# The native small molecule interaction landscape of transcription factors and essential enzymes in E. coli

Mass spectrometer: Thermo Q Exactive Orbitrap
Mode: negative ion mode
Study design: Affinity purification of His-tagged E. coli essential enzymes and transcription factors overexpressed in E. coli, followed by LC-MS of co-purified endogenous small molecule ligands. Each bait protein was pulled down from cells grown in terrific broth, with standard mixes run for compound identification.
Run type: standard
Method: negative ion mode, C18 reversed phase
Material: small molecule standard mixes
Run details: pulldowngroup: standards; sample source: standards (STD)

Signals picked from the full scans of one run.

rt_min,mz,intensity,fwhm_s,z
3.92,302.139,1.2e6,5,1
3.92,362.904,5.9e5,159,-
3.92,346.926,3.1e5,145,1
3.92,186.091,2.0e5,5,-
3.92,258.150,1.8e5,5,-
3.94,248.924,1.7e6,169,-
3.94,299.186,1.9e5,9,-
3.95,311.168,4.8e6,11,1
3.95,268.114,4.8e5,6,1
3.95,281.082,1.6e5,5,-
3.95,396.873,1.5e5,100,-
3.95,492.844,1.3e5,94,-
3.97,316.155,8.0e5,15,1
3.97,223.039,6.4e5,5,1
3.97,348.924,3.6e5,120,-
3.97,232.982,2.3e5,88,-
3.97,332.947,1.3e5,100,-
3.99,596.104,2.5e6,5,1
4.00,373.184,3.7e6,5,1
4.00,285.077,1.2e6,5,1
4.00,446.856,2.4e5,99,-
4.00,227.165,2.1e5,18,-
4.02,234.981,7.8e5,5,-
4.03,295.170,3.0e6,5,1
4.05,223.028,8.0e5,6,-
4.05,239.059,3.6e5,6,-
4.05,328.112,1.5e5,7,-
4.07,246.961,7.2e5,147,-
4.07,442.167,2.8e5,6,1
4.07,310.125,2.6e5,6,-
4.07,240.102,2.2e5,7,-
4.08,426.172,1.8e6,6,1
4.08,207.138,6.6e5,5,1
4.08,211.133,1.6e5,8,-
4.10,325.184,6.1e6,11,1
4.10,215.165,1.5e5,12,-
4.11,387.148,1.2e7,7,1
4.11,311.974,9.2e5,5,-
4.11,517.105,7.1e5,7,1
4.11,503.126,6.6e5,7,1
